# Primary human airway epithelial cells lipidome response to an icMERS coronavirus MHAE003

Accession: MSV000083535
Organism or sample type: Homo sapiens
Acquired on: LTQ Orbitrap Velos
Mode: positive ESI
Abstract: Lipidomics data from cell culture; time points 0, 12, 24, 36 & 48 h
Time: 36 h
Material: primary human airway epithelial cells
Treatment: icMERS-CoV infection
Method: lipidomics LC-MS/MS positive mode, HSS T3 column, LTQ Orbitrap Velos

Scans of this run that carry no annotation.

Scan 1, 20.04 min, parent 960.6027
#MZ, norm. int.
99.044, 3
103.039, 39
111.044, 2
133.086, 3
255.231, 100
269.247, 19

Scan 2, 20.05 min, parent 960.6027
#MZ, norm. int.
235.183, 4
243.301, 3
255.261, 100
256.081, 5
269.270, 20
310.310, 3
496.563, 3
544.558, 3
584.029, 3
603.791, 3
723.556, 4
855.849, 3
899.847, 4
900.679, 3
915.820, 2
923.788, 2
925.771, 5
928.726, 4
942.884, 13
943.926, 78
944.760, 3
951.652, 3

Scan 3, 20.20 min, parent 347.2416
#MZ, norm. int.
149.152, 3
165.183, 2
235.237, 20
289.966, 4
291.264, 100
291.864, 8
319.354, 3
330.324, 7

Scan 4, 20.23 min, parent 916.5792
#MZ, norm. int.
235.215, 5
255.938, 19
269.312, 14
451.457, 3
459.374, 3
497.585, 2
515.627, 7
518.598, 4
519.573, 3
541.621, 2
559.685, 7
603.590, 3
617.520, 3
645.558, 4
647.718, 3
829.916, 12
853.818, 3
881.635, 4
897.877, 3
899.739, 100
900.809, 4
907.890, 4

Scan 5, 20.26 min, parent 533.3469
#MZ, norm. int.
203.188, 14
333.353, 17
341.142, 10
393.251, 10
407.745, 13
457.444, 24
459.730, 10
461.454, 17
470.453, 13
473.719, 15
475.457, 13
477.549, 51
488.679, 13
489.415, 11
509.987, 10
510.662, 16
515.673, 100
516.491, 60
521.581, 12
522.649, 10
525.039, 27
526.896, 9

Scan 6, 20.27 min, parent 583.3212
#MZ, norm. int.
92.002, 6
95.085, 10
98.984, 12
151.834, 6
155.010, 100
241.064, 7
263.068, 6
297.125, 22
313.120, 32
341.303, 44
353.154, 7
509.282, 6
522.685, 6
526.817, 5
527.199, 38
532.996, 7
534.344, 6
546.046, 7

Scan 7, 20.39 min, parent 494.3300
#MZ, norm. int.
449.523, 12
459.496, 2
477.490, 100
478.370, 3

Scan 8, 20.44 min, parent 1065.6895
#MZ, norm. int.
265.284, 42
343.425, 49
457.723, 39
552.616, 32
591.478, 66
612.475, 38
766.948, 64
783.664, 36
815.529, 30
951.888, 60
967.914, 63
973.129, 44
1002.966, 83
1005.961, 100
1009.858, 41
1016.020, 30
1017.042, 38
1019.831, 41
1022.823, 33
1030.801, 64
1047.791, 96
1049.010, 83

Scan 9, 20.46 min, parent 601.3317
#MZ, norm. int.
310.289, 8
416.507, 5
429.500, 4
461.406, 9
462.527, 4
488.757, 6
503.692, 4
507.457, 4
519.491, 21
541.593, 6
543.642, 5
545.179, 4
556.656, 4
565.603, 4
566.576, 6
582.830, 6
583.637, 32
584.587, 28
585.326, 4
590.050, 100
590.680, 17
592.935, 6

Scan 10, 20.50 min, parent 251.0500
#MZ, norm. int.
122.933, 13
154.192, 38
154.937, 8
161.131, 3
190.215, 3
194.232, 12
216.244, 2
219.268, 3
220.953, 3
223.115, 2
233.238, 100

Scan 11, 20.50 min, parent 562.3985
#MZ, norm. int.
278.948, 15
352.390, 13
392.468, 14
425.359, 11
450.433, 37
461.535, 9
475.043, 15
475.860, 34
476.686, 10
478.455, 14
480.524, 12
487.321, 12
499.470, 64
502.562, 15
504.582, 51
517.459, 26
530.529, 10
532.693, 12
544.313, 83
545.229, 100
550.502, 10
554.144, 24

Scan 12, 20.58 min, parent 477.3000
#MZ, norm. int.
102.128, 5
145.997, 3
164.007, 3
239.103, 2
314.275, 5
364.278, 4
415.221, 7
416.224, 14
433.231, 42
434.235, 100

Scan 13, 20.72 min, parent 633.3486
#MZ, norm. int.
216.156, 22
298.313, 2
383.359, 6
419.360, 46
501.513, 3
567.531, 6
570.612, 3
597.532, 100

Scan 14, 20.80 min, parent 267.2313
#MZ, norm. int.
95.085, 34
97.101, 13
109.101, 32
111.117, 12
113.059, 14
123.080, 11
123.117, 32
137.132, 49
141.091, 46
151.111, 17
151.148, 24
155.106, 12
165.127, 34
165.163, 17
179.143, 31
183.138, 33
193.158, 14
210.185, 14
221.226, 21
231.210, 20
249.221, 84
267.229, 100

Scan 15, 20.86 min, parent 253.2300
#MZ, norm. int.
109.128, 10
125.163, 4
139.183, 24
151.193, 17
153.184, 18
154.187, 15
156.204, 3
165.215, 6
169.220, 4
178.195, 18
181.235, 100
182.085, 3
193.248, 8
195.067, 34
197.178, 9
207.975, 2
217.247, 8
236.260, 61
237.223, 2

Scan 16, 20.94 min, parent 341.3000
#MZ, norm. int.
81.079, 5
97.131, 8
149.137, 13
153.171, 3
183.197, 3
184.180, 6
219.217, 4
243.244, 3
253.276, 3
271.299, 32
279.327, 3
295.305, 5
297.265, 2
300.197, 3
322.698, 10
323.360, 100
324.391, 18

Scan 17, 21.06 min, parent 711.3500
#MZ, norm. int.
94.109, 2
102.128, 4
133.086, 4
140.143, 2
168.137, 4
184.074, 3
195.035, 3
255.231, 10
283.261, 4
284.267, 3
367.337, 3
369.184, 6
597.236, 10
653.298, 100
711.347, 76

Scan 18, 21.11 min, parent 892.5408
#MZ, norm. int.
229.173, 11
271.111, 68
309.360, 5
384.473, 10
385.341, 17
457.476, 9
499.435, 7
544.535, 13
571.602, 9
613.658, 4
679.622, 100
685.740, 7
687.468, 9
801.738, 3
804.833, 4
805.944, 5
833.699, 4
842.851, 4
843.735, 32
860.873, 5
875.106, 8
875.945, 15

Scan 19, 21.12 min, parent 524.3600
#MZ, norm. int.
184.158, 12
185.076, 5
186.227, 4
331.316, 3
463.397, 13
464.505, 2
473.557, 2
504.535, 2
506.619, 100
515.937, 3

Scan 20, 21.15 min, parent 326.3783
#MZ, norm. int.
95.085, 1
97.101, 1
109.101, 1
111.117, 1
242.211, 1
256.226, 1
270.242, 1
273.257, 1
281.283, 1
284.258, 1
284.294, 6
291.268, 1
298.310, 33
326.377, 100

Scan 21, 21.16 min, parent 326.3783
#MZ, norm. int.
153.202, 3
207.246, 2
266.269, 3
299.172, 8
308.383, 52
309.383, 100

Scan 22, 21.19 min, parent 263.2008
#MZ, norm. int.
97.110, 7
125.022, 3
135.107, 100
135.854, 7
147.093, 6
149.181, 34
167.219, 3
175.201, 28
175.879, 4
177.219, 4

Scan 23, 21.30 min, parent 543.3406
#MZ, norm. int.
127.042, 3
130.094, 4
142.938, 5
215.127, 92
216.131, 10
283.262, 100
284.266, 18
296.029, 4
390.062, 4
407.001, 4

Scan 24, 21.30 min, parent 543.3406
#MZ, norm. int.
215.164, 56
216.171, 14
241.298, 7
283.327, 100
284.311, 17
327.803, 8
385.335, 7
480.496, 8
482.365, 18
483.482, 15
485.499, 19
486.444, 10
487.481, 17
497.602, 7
498.564, 9
499.495, 10
508.489, 15
511.432, 10
525.348, 44
526.477, 50
531.342, 7
534.732, 16

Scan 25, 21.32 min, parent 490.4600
#MZ, norm. int.
140.142, 7
266.326, 6
352.256, 5
378.461, 100
379.286, 4
417.482, 3
427.437, 2
434.460, 2
455.522, 3
472.530, 9
473.488, 10

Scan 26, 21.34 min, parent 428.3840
#MZ, norm. int.
103.108, 3
185.235, 3
209.194, 6
214.245, 5
228.180, 4
269.323, 4
270.292, 13
283.348, 3
285.203, 47
285.943, 4
315.381, 4
316.325, 6
319.038, 22
329.116, 4
340.324, 4
341.355, 20
371.417, 7
372.381, 3
382.462, 17
383.466, 100
410.492, 39
411.431, 56

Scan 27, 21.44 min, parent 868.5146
#MZ, norm. int.
202.162, 5
216.275, 33
298.339, 21
324.361, 13
371.398, 100
397.454, 3
416.383, 5
453.481, 30
499.507, 41
538.566, 5
571.562, 15
581.693, 40
614.662, 3
654.638, 66
683.921, 3
693.708, 6
699.645, 7
736.807, 16
783.862, 3
821.806, 32
850.695, 4
851.727, 3

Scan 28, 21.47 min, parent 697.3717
#MZ, norm. int.
103.039, 21
119.036, 4
195.981, 4
255.231, 52
256.235, 16
263.996, 4
269.247, 5
296.237, 4
301.902, 4
352.274, 4
369.182, 43
431.439, 4
433.148, 6
519.577, 4
555.265, 5
583.256, 14
611.325, 60
621.315, 5
626.066, 4
639.319, 100
641.621, 4
697.369, 25

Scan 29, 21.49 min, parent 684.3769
#MZ, norm. int.
179.062, 3
181.026, 5
189.163, 2
197.072, 5
235.124, 6
253.135, 4
271.145, 3
283.109, 3
313.119, 5
341.017, 3
355.069, 3
359.028, 6
369.182, 60
377.091, 6
387.192, 4
433.153, 17
527.195, 5
555.263, 5
583.257, 25
611.325, 83
621.309, 6
639.320, 100

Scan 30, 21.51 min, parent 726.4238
#MZ, norm. int.
105.111, 5
124.967, 6
133.087, 8
153.882, 5
184.073, 13
199.138, 5
215.803, 5
255.230, 8
271.799, 6
357.147, 6
369.181, 55
387.193, 8
433.158, 10
455.813, 6
542.485, 14
570.387, 6
583.255, 19
605.546, 10
611.326, 90
623.906, 5
639.319, 100
666.488, 9

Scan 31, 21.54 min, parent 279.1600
#MZ, norm. int.
109.101, 3
149.023, 100
261.221, 3

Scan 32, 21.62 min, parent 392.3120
#MZ, norm. int.
149.068, 3
220.248, 16
221.245, 27
222.247, 12
238.295, 7
249.308, 3
250.267, 46
251.014, 2
262.290, 14
264.280, 7
276.306, 13
277.339, 2
280.264, 2
290.299, 5
337.181, 3
347.417, 12
374.432, 100
375.391, 16

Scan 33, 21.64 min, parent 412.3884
#MZ, norm. int.
121.139, 3
151.064, 3
165.189, 4
197.204, 4
211.163, 4
215.189, 5
217.275, 3
269.332, 11
273.280, 4
287.124, 5
313.206, 13
336.658, 4
350.382, 5
354.324, 6
356.773, 5
368.448, 15
369.406, 5
371.447, 7
385.443, 6
395.400, 100
396.380, 42
397.170, 5

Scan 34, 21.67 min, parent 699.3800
#MZ, norm. int.
449.394, 2
601.744, 2
612.630, 2
639.633, 15
640.568, 100
641.540, 75
642.503, 3
654.632, 11
681.619, 6
682.680, 2

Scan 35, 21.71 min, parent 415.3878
#MZ, norm. int.
142.162, 81
175.170, 6
191.216, 6
193.209, 16
198.253, 9
209.219, 9
210.228, 100
211.151, 6
212.241, 63
226.272, 48
293.304, 16
299.285, 8
327.266, 10
337.325, 9
353.267, 13
359.325, 27
373.453, 6
379.296, 10
380.417, 10
381.350, 8
387.398, 6
397.445, 100

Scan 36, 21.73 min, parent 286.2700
#MZ, norm. int.
109.128, 4
113.112, 7
119.012, 3
123.116, 5
150.197, 4
151.856, 5
167.217, 6
177.222, 12
178.110, 5
193.187, 4
194.919, 5
201.236, 6
226.267, 22
231.239, 4
250.317, 11
259.155, 7
269.314, 100
270.160, 5

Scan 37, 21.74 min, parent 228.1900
#MZ, norm. int.
111.096, 3
155.150, 2
175.227, 43
175.839, 3
193.188, 100
193.830, 10

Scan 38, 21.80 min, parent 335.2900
#MZ, norm. int.
81.111, 43
95.133, 100
111.135, 26
123.140, 98
127.159, 25
151.191, 68
153.019, 25
215.260, 39
219.259, 51
235.260, 53

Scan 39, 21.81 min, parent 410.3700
#MZ, norm. int.
190.127, 3
239.282, 4
251.300, 14
279.296, 8
280.253, 12
308.371, 3
309.339, 4
312.353, 4
321.235, 3
338.375, 3
347.420, 4
351.349, 10
352.428, 74
353.400, 7
354.417, 6
365.418, 21
366.364, 3
373.439, 4
374.442, 7
378.465, 8
392.442, 100
393.458, 28

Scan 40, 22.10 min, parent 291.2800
#MZ, norm. int.
137.103, 97
153.177, 17
178.119, 24
188.194, 26
194.016, 17
206.250, 29
217.241, 100
234.249, 27
236.229, 32

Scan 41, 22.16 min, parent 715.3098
#MZ, norm. int.
622.508, 32
635.512, 11
642.477, 7
696.883, 4
698.424, 100
699.176, 5

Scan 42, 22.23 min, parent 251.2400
#MZ, norm. int.
85.097, 7
97.100, 4
107.119, 4
109.145, 8
111.144, 9
125.130, 6
135.181, 3
137.173, 9
139.179, 3
149.158, 7
153.191, 2
154.174, 19
155.049, 2
167.162, 21
167.840, 3
175.185, 3
179.191, 5
193.248, 11
194.221, 5
233.283, 100
234.254, 7

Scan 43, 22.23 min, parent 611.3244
#MZ, norm. int.
149.045, 2
177.163, 12
181.025, 10
221.084, 3
225.139, 2
239.094, 2
243.150, 11
285.009, 3
286.009, 2
299.061, 2
300.061, 2
313.119, 4
331.130, 7
355.069, 8
356.069, 10
369.182, 59
377.090, 4
387.192, 4
433.152, 13
499.201, 3
555.263, 17
611.325, 100

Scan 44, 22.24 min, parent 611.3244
#MZ, norm. int.
181.125, 2
243.302, 3
331.279, 8
355.244, 24
356.245, 35
369.359, 100
370.337, 4
377.276, 3
387.328, 10
433.343, 45
499.435, 3
526.537, 5
527.526, 3
551.620, 2
555.460, 86
556.446, 3
565.647, 3
566.688, 3
578.270, 3
592.642, 2
593.620, 9
594.543, 5

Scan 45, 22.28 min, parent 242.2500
#MZ, norm. int.
83.108, 7
85.114, 21
116.140, 9
121.951, 3
128.098, 40
150.028, 13
165.213, 4
176.901, 2
186.225, 4
205.243, 8
206.261, 30
207.184, 6
208.210, 9
214.231, 21
225.261, 100
235.047, 3

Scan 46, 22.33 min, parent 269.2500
#MZ, norm. int.
95.105, 3
123.105, 12
137.159, 3
143.129, 7
149.167, 4
151.130, 2
155.145, 2
163.188, 3
167.181, 8
169.218, 3
185.193, 4
199.228, 3
207.257, 3
213.200, 3
233.292, 38
237.285, 15
251.295, 100
252.250, 6

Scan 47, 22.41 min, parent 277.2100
#MZ, norm. int.
135.096, 15
137.177, 12
149.109, 15
151.166, 11
155.144, 6
161.159, 4
163.180, 7
165.139, 22
175.198, 6
177.189, 4
179.135, 6
189.159, 5
193.147, 12
194.063, 2
203.201, 100
203.846, 11
205.223, 2
217.258, 3
231.195, 2
235.293, 2
259.298, 59
260.184, 3

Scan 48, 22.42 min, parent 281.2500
#MZ, norm. int.
83.099, 2
109.131, 4
111.135, 4
127.104, 5
137.114, 9
139.113, 2
151.163, 9
155.169, 6
165.198, 8
179.146, 7
180.165, 3
183.172, 9
193.247, 4
197.195, 12
207.237, 16
211.189, 9
221.266, 3
225.261, 9
245.297, 20
246.263, 13
263.331, 100
264.296, 38

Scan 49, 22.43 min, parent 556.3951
#MZ, norm. int.
104.107, 100
184.073, 18
556.396, 48

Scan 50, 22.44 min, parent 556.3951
#MZ, norm. int.
184.176, 7
297.354, 14
371.410, 23
427.412, 10
455.487, 9
470.686, 16
475.658, 8
481.470, 7
492.481, 6
493.516, 18
496.548, 9
497.565, 24
498.666, 13
499.745, 8
500.517, 12
511.611, 24
513.574, 10
521.508, 13
537.585, 9
538.582, 72
539.588, 100
547.917, 14

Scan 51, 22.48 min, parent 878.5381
#MZ, norm. int.
297.710, 3
435.484, 3
468.418, 3
519.180, 3
597.623, 3
601.571, 4
679.581, 5
689.276, 3
693.967, 6
737.821, 3
755.815, 4
759.840, 5
769.754, 4
791.784, 12
793.585, 9
817.499, 7
818.575, 4
820.684, 5
842.948, 7
846.930, 7
860.243, 7
861.720, 100

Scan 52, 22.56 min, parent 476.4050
#MZ, norm. int.
209.237, 6
235.224, 3
321.371, 8
322.354, 2
364.385, 100
365.377, 29
415.334, 2
459.502, 6

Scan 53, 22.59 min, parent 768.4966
#MZ, norm. int.
202.149, 4
316.366, 6
324.313, 7
371.388, 32
397.362, 3
399.451, 33
406.495, 5
453.466, 78
481.566, 84
482.565, 3
571.524, 59
599.585, 13
611.595, 3
693.669, 20
708.712, 2
709.758, 3
721.747, 100
722.602, 3
723.725, 3
736.762, 7
750.769, 9
751.814, 8

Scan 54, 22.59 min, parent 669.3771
#MZ, norm. int.
121.100, 3
145.155, 3
160.096, 4
177.162, 9
181.025, 13
184.073, 11
195.783, 3
232.807, 3
243.150, 15
285.182, 3
313.117, 7
331.129, 7
369.181, 70
387.191, 5
426.860, 3
433.153, 10
465.235, 3
471.379, 3
477.916, 3
514.690, 3
555.263, 20
611.324, 100

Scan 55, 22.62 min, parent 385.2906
#MZ, norm. int.
123.119, 24
129.090, 41
201.201, 47
217.276, 55
231.222, 26
242.023, 40
243.287, 19
253.253, 19
273.308, 29
297.363, 18
328.714, 23
329.361, 92
353.342, 28
357.432, 34
371.442, 100

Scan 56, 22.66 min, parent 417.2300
#MZ, norm. int.
177.033, 19
283.344, 17
337.380, 4
353.350, 3
354.410, 100
355.258, 3
357.332, 2
360.414, 2
361.259, 13
371.351, 4
373.444, 2
375.398, 2
381.407, 4
398.452, 6
399.430, 39
400.409, 3

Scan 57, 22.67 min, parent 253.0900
#MZ, norm. int.
138.149, 40
139.105, 19
153.174, 35
193.236, 8
196.250, 57
197.230, 5
211.168, 5
234.201, 2
235.288, 100
236.270, 24

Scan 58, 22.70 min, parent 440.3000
#MZ, norm. int.
194.842, 2
266.283, 60
267.287, 35
268.290, 89
284.294, 29
285.298, 19
286.301, 55
305.361, 2
364.255, 3
365.264, 4
366.266, 19
372.971, 2
420.287, 5
422.292, 75
440.303, 100

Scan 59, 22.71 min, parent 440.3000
#MZ, norm. int.
287.018, 2
421.493, 75
422.467, 100
423.404, 6

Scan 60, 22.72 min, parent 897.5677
#MZ, norm. int.
216.184, 2
399.469, 7
417.407, 8
460.432, 100
461.451, 2
481.538, 10
482.523, 6
499.458, 3
581.557, 39
582.620, 17
682.713, 3
683.730, 3
699.669, 20
700.580, 12
764.830, 26
765.764, 20
821.869, 3
822.866, 4
836.835, 4
854.786, 5
879.908, 3

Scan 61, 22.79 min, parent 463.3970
#MZ, norm. int.
140.107, 3
197.151, 9
279.229, 1
309.275, 19
351.273, 49
391.354, 2
405.333, 2
419.246, 2
420.252, 2
463.400, 100

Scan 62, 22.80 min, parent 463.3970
#MZ, norm. int.
197.205, 3
309.383, 21
351.393, 100
352.094, 6
405.472, 4
418.510, 2
419.422, 6
420.398, 4
445.511, 12
446.338, 4

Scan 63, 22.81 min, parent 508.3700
#MZ, norm. int.
104.137, 100
181.093, 5
184.159, 7
240.205, 7
241.217, 6
269.302, 7
366.370, 7
367.398, 52
396.449, 12
406.477, 29
421.401, 37
434.801, 6
445.472, 9
448.462, 16
449.419, 11
450.459, 7
462.884, 9
476.453, 7
489.803, 17
490.569, 75
491.461, 85
499.480, 7
